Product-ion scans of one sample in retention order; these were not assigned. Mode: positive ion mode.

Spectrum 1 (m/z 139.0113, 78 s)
mz,intensity
97.007,100
78.997,46
118.016,33
79.019,18
122.972,18
88.990,14
123.978,12
116.998,11
80.995,7
127.978,6

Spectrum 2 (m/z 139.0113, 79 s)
mz,intensity
97.007,100
78.995,47
122.968,23
88.989,13
96.008,12
79.984,10
92.981,8
115.017,7
124.970,7
97.970,7

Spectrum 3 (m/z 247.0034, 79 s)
mz,intensity
159.006,100
187.001,71
143.011,54
186.928,46
168.990,33
125.000,32
143.982,29
171.904,23
140.998,17
153.892,17

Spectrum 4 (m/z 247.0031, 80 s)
mz,intensity
159.006,100
143.011,49
171.904,35
143.982,31
187.000,27
140.996,25
125.002,21
186.927,21
168.991,21
153.894,18

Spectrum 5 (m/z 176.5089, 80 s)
mz,intensity
95.008,100
104.013,42
116.005,33
86.003,27
146.007,17
125.011,14
96.003,14
86.993,9
76.997,6
105.012,5

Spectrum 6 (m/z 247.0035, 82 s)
mz,intensity
159.008,100
143.983,67
143.011,63
187.001,59
186.928,34
125.001,30
168.991,29
171.903,28
153.895,26
140.996,24

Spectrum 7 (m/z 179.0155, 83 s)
mz,intensity
159.008,100
101.003,86
140.009,58
142.975,43
134.957,16
110.008,15
97.009,14
119.013,11
79.021,10
168.962,9

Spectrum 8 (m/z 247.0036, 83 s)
mz,intensity
159.006,100
187.002,67
186.929,51
143.011,41
171.904,36
125.001,34
143.983,31
168.991,26
90.904,18
140.997,17

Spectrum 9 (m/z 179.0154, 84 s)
mz,intensity
101.003,100
159.006,81
140.010,61
142.975,58
97.006,25
174.983,18
134.956,14
79.020,12
143.982,11
147.999,10

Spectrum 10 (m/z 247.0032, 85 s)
mz,intensity
159.007,100
187.001,63
186.929,40
168.992,34
143.011,32
171.904,27
143.983,24
168.917,23
124.999,17
153.893,16

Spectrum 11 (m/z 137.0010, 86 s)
mz,intensity
95.008,100
95.998,79
86.992,55
104.014,49
97.002,18
116.006,18
94.984,11
125.008,9
76.997,9
99.005,8

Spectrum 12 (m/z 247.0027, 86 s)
mz,intensity
159.006,100
187.001,63
143.011,57
168.992,32
171.905,21
186.923,17
143.983,16
168.916,15
124.999,13
157.014,11

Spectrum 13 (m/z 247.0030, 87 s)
mz,intensity
159.007,100
187.001,60
143.011,53
186.928,40
168.992,37
140.996,31
143.983,25
171.904,23
168.917,18
125.003,15

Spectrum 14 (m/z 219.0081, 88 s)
mz,intensity
159.006,100
143.983,49
219.008,21
97.007,18
140.995,14
158.953,12
134.960,11
157.013,10
203.989,9
196.955,7

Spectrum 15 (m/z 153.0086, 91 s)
mz,intensity
97.006,100
78.995,28
101.013,26
123.009,22
140.977,19
141.017,18
141.985,16
104.995,14
90.979,13
108.988,12

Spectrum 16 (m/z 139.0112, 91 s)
mz,intensity
97.007,100
78.996,50
123.975,16
122.969,16
79.020,13
118.015,13
91.951,8
104.961,6
120.954,6
90.978,5

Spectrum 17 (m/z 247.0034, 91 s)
mz,intensity
159.007,100
187.000,68
153.895,39
171.904,36
186.926,36
143.009,28
143.983,20
124.997,19
168.992,19
140.996,18

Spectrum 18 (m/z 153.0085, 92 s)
mz,intensity
97.006,100
123.008,54
141.013,42
78.996,35
140.981,32
104.993,31
100.994,23
118.017,22
108.988,18
109.009,17

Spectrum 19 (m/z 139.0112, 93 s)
mz,intensity
97.008,100
78.997,11
123.979,7
79.018,6
104.015,6
95.011,5
116.007,5
104.997,5
82.007,5
88.991,5

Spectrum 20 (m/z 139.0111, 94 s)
mz,intensity
97.007,100
78.997,41
109.014,13
122.970,12
118.016,12
88.992,11
125.958,8
117.009,7
93.993,7
79.019,7

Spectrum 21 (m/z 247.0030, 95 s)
mz,intensity
159.006,100
187.000,51
168.919,50
143.012,42
143.982,39
168.991,37
186.928,33
171.905,28
153.895,23
189.914,16

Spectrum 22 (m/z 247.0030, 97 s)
mz,intensity
159.007,100
143.011,50
186.927,42
171.903,42
187.002,40
143.982,33
168.991,29
140.996,26
168.916,18
153.893,17

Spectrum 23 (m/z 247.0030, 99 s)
mz,intensity
159.007,100
186.928,78
187.001,73
171.905,48
143.011,46
153.893,31
140.995,27
125.001,27
168.992,23
143.982,22

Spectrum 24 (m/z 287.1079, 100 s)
mz,intensity
287.111,100
123.027,14
79.018,14
119.073,11
172.109,10
210.986,8
199.998,7
181.021,7
183.022,5
196.910,5

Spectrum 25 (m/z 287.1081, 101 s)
mz,intensity
152.984,100
127.046,60
164.965,47
226.968,42
145.051,40
227.014,40
190.043,37
180.978,36
141.014,36
102.971,34

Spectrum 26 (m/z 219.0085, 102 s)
mz,intensity
159.007,100
143.981,39
140.993,20
158.957,13
158.940,12
122.987,7
97.005,5
105.968,5
200.999,4
152.964,4

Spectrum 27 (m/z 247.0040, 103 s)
mz,intensity
159.007,100
187.001,69
186.927,57
143.011,38
168.991,27
189.914,25
143.982,23
171.904,22
90.900,20
153.890,17

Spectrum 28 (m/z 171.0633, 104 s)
mz,intensity
111.044,100
139.037,49
79.017,19
120.908,10
111.012,9
110.037,8
81.019,7
127.000,7
81.037,7
74.930,5

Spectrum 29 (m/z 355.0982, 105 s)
mz,intensity
355.103,100
192.039,27
193.049,19
279.068,17
279.100,12
85.040,11
141.030,10
218.030,9
295.076,9
251.004,8

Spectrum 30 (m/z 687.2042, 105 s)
mz,intensity
355.100,100
369.116,73
340.101,31
356.109,29
216.052,25
167.070,19
192.041,18
387.044,18
371.132,16
342.078,15

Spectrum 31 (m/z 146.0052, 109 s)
mz,intensity
134.921,100
95.009,93
90.947,88
104.014,56
72.935,40
118.904,37
138.941,30
102.950,29
86.992,28
88.969,27

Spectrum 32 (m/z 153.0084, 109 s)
mz,intensity
97.008,100
140.979,55
78.995,51
123.007,39
104.995,34
141.015,33
110.020,19
122.969,17
79.019,15
141.987,13

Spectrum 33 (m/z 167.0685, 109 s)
mz,intensity
123.043,100
167.069,71
78.045,38
100.000,28
122.035,28
108.017,26
105.043,21
151.038,18
94.040,15
111.002,15

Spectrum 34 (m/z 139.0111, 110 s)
mz,intensity
97.006,100
78.995,48
123.979,14
95.010,14
109.010,10
73.003,10
106.003,9
113.913,8
121.962,7
125.955,7

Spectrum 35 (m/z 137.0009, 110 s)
mz,intensity
95.008,100
95.999,66
86.992,56
104.014,43
86.003,28
97.006,22
77.987,21
116.006,13
87.995,11
125.014,7

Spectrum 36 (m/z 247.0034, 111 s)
mz,intensity
159.006,100
187.002,66
168.917,47
186.928,46
171.906,42
143.010,41
168.990,28
143.983,21
189.917,20
90.903,14

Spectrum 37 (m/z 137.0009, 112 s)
mz,intensity
86.993,100
95.008,85
104.014,67
95.998,66
77.987,39
86.003,35
97.003,25
116.005,11
87.998,9
76.999,9

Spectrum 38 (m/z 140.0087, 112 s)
mz,intensity
97.007,100
99.002,99
78.997,84
124.965,39
104.014,30
131.994,29
110.009,28
127.967,27
100.993,22
125.001,20

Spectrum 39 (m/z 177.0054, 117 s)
mz,intensity
95.008,100
104.014,65
96.005,30
86.002,28
116.005,25
117.003,20
105.011,18
125.009,16
126.007,13
86.999,12

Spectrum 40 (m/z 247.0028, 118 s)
mz,intensity
159.007,100
186.927,84
187.001,77
143.012,50
171.903,43
168.917,36
153.892,34
140.998,26
143.984,19
168.989,15

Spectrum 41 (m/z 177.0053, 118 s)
mz,intensity
95.008,100
104.013,42
86.003,33
96.005,28
86.992,22
116.005,13
105.011,12
125.013,10
97.005,9
147.005,8

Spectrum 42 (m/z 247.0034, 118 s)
mz,intensity
159.006,100
187.001,59
186.927,56
171.905,54
143.011,49
90.903,28
168.992,27
140.996,20
143.980,19
125.001,15

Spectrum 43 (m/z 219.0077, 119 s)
mz,intensity
159.005,100
143.982,36
140.995,21
134.955,16
158.955,14
110.990,6
125.975,5
156.990,4
201.001,4
141.988,4

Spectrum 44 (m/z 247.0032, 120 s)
mz,intensity
159.006,100
187.002,58
171.901,48
143.011,47
186.927,35
143.982,32
153.894,30
125.000,23
204.938,18
90.902,17

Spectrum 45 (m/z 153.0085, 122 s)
mz,intensity
97.006,100
78.996,54
101.014,39
140.979,35
118.015,33
141.987,32
141.015,30
109.012,25
123.006,24
90.979,18

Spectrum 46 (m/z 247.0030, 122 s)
mz,intensity
159.005,100
171.905,98
187.001,91
186.927,86
143.983,59
143.010,54
153.894,52
168.993,48
168.915,37
125.001,22

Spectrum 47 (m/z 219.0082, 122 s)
mz,intensity
159.007,100
143.983,34
219.011,29
140.996,18
125.974,17
99.004,16
158.955,16
134.954,11
98.004,8
88.989,8

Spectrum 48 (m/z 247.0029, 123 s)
mz,intensity
159.005,100
186.929,85
187.001,79
143.982,43
143.011,41
171.905,30
168.917,26
168.991,24
153.892,20
189.913,18

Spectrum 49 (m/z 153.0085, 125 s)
mz,intensity
97.008,100
140.980,62
78.997,55
123.009,43
101.012,38
110.017,35
122.969,21
104.996,21
141.989,18
108.989,17

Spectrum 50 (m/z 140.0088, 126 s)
mz,intensity
99.002,100
97.007,58
124.961,38
88.990,24
125.041,19
110.014,15
78.996,15
80.992,13
103.000,12
94.974,12

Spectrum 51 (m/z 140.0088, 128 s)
mz,intensity
99.002,100
97.008,85
124.966,30
117.013,24
110.007,17
78.997,16
120.982,16
92.988,16
106.961,15
101.992,14

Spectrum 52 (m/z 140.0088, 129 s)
mz,intensity
97.007,100
78.996,39
124.964,19
99.002,15
125.977,10
78.958,10
79.022,8
80.991,8
108.973,7
112.009,6

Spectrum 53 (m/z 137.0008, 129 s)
mz,intensity
86.992,100
95.008,98
95.997,88
86.003,49
104.013,48
87.995,15
78.991,12
125.008,12
77.986,11
90.936,8

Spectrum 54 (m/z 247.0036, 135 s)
mz,intensity
159.007,100
186.926,89
187.001,69
171.904,62
143.012,60
153.893,51
143.984,42
125.000,35
168.918,34
90.902,20

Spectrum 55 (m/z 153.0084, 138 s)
mz,intensity
97.008,100
140.979,41
123.006,33
141.016,25
78.996,24
101.013,24
110.019,14
108.990,11
118.017,11
109.010,10

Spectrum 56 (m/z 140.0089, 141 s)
mz,intensity
97.008,100
99.000,54
101.995,52
80.997,39
78.997,34
125.972,31
90.990,27
129.944,20
93.988,17
118.014,16

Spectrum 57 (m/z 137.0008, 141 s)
mz,intensity
95.009,100
95.999,88
86.993,56
77.987,45
104.014,35
116.004,33
97.004,14
86.002,12
87.928,10
76.997,9

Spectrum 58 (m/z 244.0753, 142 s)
mz,intensity
157.009,100
141.015,69
185.006,64
141.982,47
166.994,45
97.009,32
139.000,31
152.969,21
116.049,21
78.997,21

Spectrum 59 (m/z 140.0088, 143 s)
mz,intensity
97.007,100
99.003,53
110.008,17
125.968,15
115.018,15
124.959,14
88.990,14
79.020,13
109.960,12
78.994,12

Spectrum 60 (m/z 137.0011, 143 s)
mz,intensity
95.008,100
86.991,87
95.999,70
104.013,69
86.003,36
77.987,34
125.010,18
116.005,15
87.997,12
76.998,7

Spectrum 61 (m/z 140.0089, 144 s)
mz,intensity
97.008,100
99.002,61
78.997,45
80.991,24
110.009,23
119.014,20
117.014,17
88.990,17
124.962,17
131.994,15

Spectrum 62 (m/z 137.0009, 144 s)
mz,intensity
95.008,100
86.993,68
95.997,65
104.013,42
77.987,38
86.003,35
87.999,10
76.997,8
116.004,7
97.000,6

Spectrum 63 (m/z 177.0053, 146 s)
mz,intensity
95.009,100
104.014,60
86.002,52
96.005,45
116.006,28
86.997,26
97.004,23
117.004,14
146.006,13
118.000,12

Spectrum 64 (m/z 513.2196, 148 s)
mz,intensity
343.081,100
513.226,61
313.034,51
328.059,46
183.148,22
344.086,10
329.065,9
314.036,8
171.149,5
345.090,5

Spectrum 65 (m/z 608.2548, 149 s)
mz,intensity
343.081,100
608.263,76
328.058,55
278.186,27
313.033,25
344.084,21
209.129,14
329.062,10
310.046,6
179.116,6

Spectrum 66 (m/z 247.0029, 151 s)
mz,intensity
159.007,100
186.928,73
171.904,67
187.001,59
143.011,46
143.983,45
153.893,38
168.917,37
204.939,17
125.000,17

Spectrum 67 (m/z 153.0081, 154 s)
mz,intensity
97.007,100
140.979,33
141.014,30
78.996,23
110.017,22
123.007,21
101.014,19
104.993,12
122.968,11
141.985,9

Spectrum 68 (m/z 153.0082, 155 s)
mz,intensity
97.007,100
78.996,40
110.019,37
141.017,35
123.009,20
132.017,19
104.996,18
101.012,15
140.979,15
118.015,15

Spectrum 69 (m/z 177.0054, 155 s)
mz,intensity
95.008,100
104.013,45
96.005,33
86.003,28
116.005,22
117.005,21
86.993,19
118.000,12
97.004,10
125.012,10

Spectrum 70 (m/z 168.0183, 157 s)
mz,intensity
100.001,100
108.016,76
101.997,68
138.018,52
109.007,45
120.979,25
101.005,20
111.003,17
110.010,17
92.994,16

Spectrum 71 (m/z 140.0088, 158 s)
mz,intensity
97.007,100
99.001,100
78.995,54
124.964,40
88.990,24
122.967,17
110.980,12
110.009,11
140.009,11
117.012,10

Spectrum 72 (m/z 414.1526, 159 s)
mz,intensity
357.097,100
327.050,51
342.073,26
345.097,25
414.155,17
299.055,15
358.101,12
312.025,11
328.051,7
324.061,7

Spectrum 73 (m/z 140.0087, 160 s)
mz,intensity
97.007,100
99.002,64
124.964,56
78.996,53
80.991,22
110.009,21
117.014,21
125.000,18
125.970,18
101.005,15

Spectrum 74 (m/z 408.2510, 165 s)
mz,intensity
107.085,100
119.084,39
161.134,33
408.254,32
189.128,31
133.103,19
105.067,18
79.050,18
188.107,18
108.088,13

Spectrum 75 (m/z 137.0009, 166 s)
mz,intensity
95.998,100
86.992,73
95.008,57
104.013,35
77.987,24
86.001,22
116.006,17
97.004,10
87.928,6
89.047,4

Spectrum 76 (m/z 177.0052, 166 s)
mz,intensity
95.008,100
104.014,53
86.002,32
116.005,27
96.006,25
117.003,15
118.000,12
108.995,12
86.993,11
97.003,10

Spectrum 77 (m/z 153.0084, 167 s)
mz,intensity
97.007,100
78.993,57
141.015,56
140.979,52
101.011,52
88.992,48
118.015,43
123.007,42
123.978,24
74.931,23

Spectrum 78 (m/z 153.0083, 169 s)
mz,intensity
97.005,100
118.014,49
78.995,45
101.014,29
141.016,27
140.980,26
123.007,26
132.015,24
90.978,22
104.994,20

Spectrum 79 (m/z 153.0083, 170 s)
mz,intensity
97.006,100
141.015,43
140.978,31
108.988,30
104.995,19
78.995,17
90.946,14
142.989,12
110.018,10
109.080,10

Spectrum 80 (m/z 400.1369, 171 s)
mz,intensity
327.085,100
297.037,62
301.066,54
313.033,52
382.131,51
312.061,50
311.055,38
383.136,36
343.078,34
286.045,27

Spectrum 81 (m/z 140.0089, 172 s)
mz,intensity
97.005,100
99.003,83
78.995,48
124.964,41
80.992,30
108.968,26
140.007,23
103.991,21
101.993,19
110.007,19

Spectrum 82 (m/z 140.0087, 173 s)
mz,intensity
97.006,100
99.005,55
110.008,40
80.990,27
93.992,23
102.002,19
96.974,15
127.954,15
92.983,15
131.993,13

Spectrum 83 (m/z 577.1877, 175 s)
mz,intensity
415.140,100
357.098,61
331.083,23
342.074,20
327.050,19
416.143,17
358.099,12
345.099,9
316.058,5
343.079,4

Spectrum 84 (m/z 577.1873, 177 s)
mz,intensity
415.140,100
357.097,60
342.075,21
331.081,18
327.049,16
416.144,14
358.104,13
345.095,11
316.057,7
332.082,5

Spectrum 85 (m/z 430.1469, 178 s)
mz,intensity
327.050,100
357.098,79
412.140,64
331.081,49
430.151,48
342.073,41
341.066,39
316.057,36
299.055,31
273.039,25

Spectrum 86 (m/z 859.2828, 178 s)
mz,intensity
430.151,100
431.156,36
357.097,32
412.141,31
331.081,19
413.147,12
345.097,10
371.114,9
341.065,8
342.073,8

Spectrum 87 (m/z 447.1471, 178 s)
mz,intensity
429.142,100
430.146,65
356.074,43
86.070,33
338.072,28
370.092,25
414.114,22
341.049,22
87.077,21
371.104,21

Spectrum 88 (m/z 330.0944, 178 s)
mz,intensity
330.098,100
258.075,82
243.050,74
215.059,15
259.077,7
286.102,5
247.111,3
256.033,3
147.042,2
196.880,2

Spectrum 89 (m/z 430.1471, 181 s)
mz,intensity
412.141,100
357.097,98
327.048,87
331.082,77
430.150,64
342.073,55
316.057,48
341.067,45
299.056,37
355.082,37

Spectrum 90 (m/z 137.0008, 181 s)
mz,intensity
86.992,100
95.998,99
95.009,92
104.014,62
77.988,48
86.003,34
116.005,22
105.005,10
99.006,9
87.930,8

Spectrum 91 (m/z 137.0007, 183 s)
mz,intensity
95.998,100
95.008,80
86.992,74
104.013,46
116.005,30
77.987,24
87.997,16
86.003,15
125.011,12
79.020,9

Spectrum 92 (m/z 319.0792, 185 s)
mz,intensity
261.038,100
289.034,83
246.016,43
319.083,42
304.057,35
180.985,20
84.957,20
198.993,13
162.974,11
262.040,10

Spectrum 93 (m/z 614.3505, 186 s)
mz,intensity
195.112,100
308.172,99
614.356,67
352.162,25
167.116,18
568.348,14
217.198,14
309.176,13
133.103,8
175.147,6

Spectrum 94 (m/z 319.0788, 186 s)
mz,intensity
180.983,100
84.958,90
319.080,48
162.974,46
289.031,46
198.995,44
240.986,35
246.019,27
261.040,26
102.969,24

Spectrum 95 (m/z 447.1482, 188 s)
mz,intensity
429.140,100
356.078,52
430.145,35
357.079,31
370.093,24
340.048,24
414.118,23
355.072,20
358.089,18
341.051,18

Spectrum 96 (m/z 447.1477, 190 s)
mz,intensity
429.143,100
356.079,60
340.047,42
430.146,40
312.050,38
370.095,33
357.081,32
414.118,30
341.047,28
313.050,25

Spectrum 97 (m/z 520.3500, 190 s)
mz,intensity
520.355,100
502.346,61
298.156,44
254.095,31
144.080,27
130.065,27
334.256,26
316.165,25
123.118,23
503.355,21

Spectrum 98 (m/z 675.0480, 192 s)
mz,intensity
615.050,100
459.059,67
537.035,37
597.046,34
407.028,34
431.064,31
460.067,23
616.055,23
441.052,17
423.042,13

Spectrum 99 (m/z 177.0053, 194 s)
mz,intensity
95.009,100
104.014,53
96.006,34
86.002,32
116.006,26
117.002,15
105.011,13
147.005,12
118.000,10
77.992,10

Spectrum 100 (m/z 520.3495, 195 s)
mz,intensity
320.238,100
310.156,30
130.064,28
321.242,20
502.346,14
298.156,13
196.113,10
311.157,8
378.219,6
169.075,6

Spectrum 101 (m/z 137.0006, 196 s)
mz,intensity
95.008,100
95.998,75
86.993,63
104.015,51
86.002,29
77.986,13
116.005,12
76.999,9
102.950,8
97.004,8

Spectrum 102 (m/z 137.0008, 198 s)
mz,intensity
95.009,100
95.999,83
86.991,69
104.013,67
77.987,30
116.004,27
86.003,17
125.010,15
87.996,15
97.002,12

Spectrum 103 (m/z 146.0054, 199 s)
mz,intensity
90.945,100
95.998,86
117.912,52
116.905,46
134.919,45
116.977,43
109.995,36
136.916,36
87.078,35
72.935,34

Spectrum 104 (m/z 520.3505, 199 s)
mz,intensity
520.356,100
320.236,77
130.064,76
334.254,59
144.081,59
298.156,46
502.345,43
310.155,35
259.093,28
205.196,18

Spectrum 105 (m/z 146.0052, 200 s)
mz,intensity
95.010,100
95.999,52
116.910,39
86.990,37
136.916,32
134.919,26
104.004,19
118.903,19
135.910,16
84.983,16

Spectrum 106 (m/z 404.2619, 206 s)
mz,intensity
106.048,100
230.141,47
244.151,46
125.095,37
139.112,36
311.103,33
149.131,29
197.046,22
153.124,20
264.985,19

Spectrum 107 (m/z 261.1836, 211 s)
mz,intensity
161.130,100
159.116,65
129.070,58
119.082,38
105.072,34
93.069,31
133.098,29
195.969,26
95.091,22
261.181,21

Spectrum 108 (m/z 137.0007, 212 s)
mz,intensity
95.007,100
95.998,74
86.991,64
86.002,56
104.015,50
77.987,41
116.007,18
87.997,11
97.002,11
87.928,10

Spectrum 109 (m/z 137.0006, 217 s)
mz,intensity
86.992,100
95.998,87
95.008,75
104.013,58
86.004,39
77.987,26
116.005,22
97.005,13
102.954,12
99.003,9

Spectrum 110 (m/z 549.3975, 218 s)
mz,intensity
549.404,100
501.381,20
531.392,10
215.112,10
84.080,8
189.134,5
203.147,5
144.108,5
142.085,5
126.102,4

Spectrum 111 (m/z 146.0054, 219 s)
mz,intensity
95.008,100
86.992,47
95.997,24
72.934,19
123.993,18
123.945,16
135.973,16
106.999,15
77.987,15
136.983,13

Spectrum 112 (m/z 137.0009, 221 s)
mz,intensity
95.008,100
86.992,89
95.998,66
77.984,43
104.015,41
86.001,28
87.997,26
125.012,24
78.015,14
87.928,12

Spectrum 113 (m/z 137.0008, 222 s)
mz,intensity
95.998,100
95.007,83
104.013,72
77.988,50
86.991,49
116.006,48
86.001,15
87.926,8
105.008,7
87.115,7

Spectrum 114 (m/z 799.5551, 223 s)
mz,intensity
368.259,100
400.286,75
99.080,26
369.263,24
193.110,17
401.288,16
153.078,14
194.117,6
95.085,5
206.117,5

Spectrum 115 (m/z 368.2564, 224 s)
mz,intensity
368.260,100
138.055,68
153.078,34
178.085,13
274.177,12
192.106,10
95.085,10
161.135,10
105.069,10
96.043,8

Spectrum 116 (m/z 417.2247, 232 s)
mz,intensity
155.081,100
111.091,79
399.215,56
217.195,35
221.045,30
161.131,19
400.219,17
120.079,14
248.069,9
233.044,9

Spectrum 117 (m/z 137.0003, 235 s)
mz,intensity
86.993,100
95.999,92
95.008,82
86.004,32
116.006,32
104.012,31
77.985,18
106.999,13
125.010,10
78.992,10

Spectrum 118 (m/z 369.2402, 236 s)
mz,intensity
125.022,100
131.087,67
161.134,56
93.069,50
261.146,47
133.101,46
107.086,45
105.068,44
207.103,42
369.240,40

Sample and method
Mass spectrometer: Maxis II HD Bruker q-TOF
Run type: standard
Dataset: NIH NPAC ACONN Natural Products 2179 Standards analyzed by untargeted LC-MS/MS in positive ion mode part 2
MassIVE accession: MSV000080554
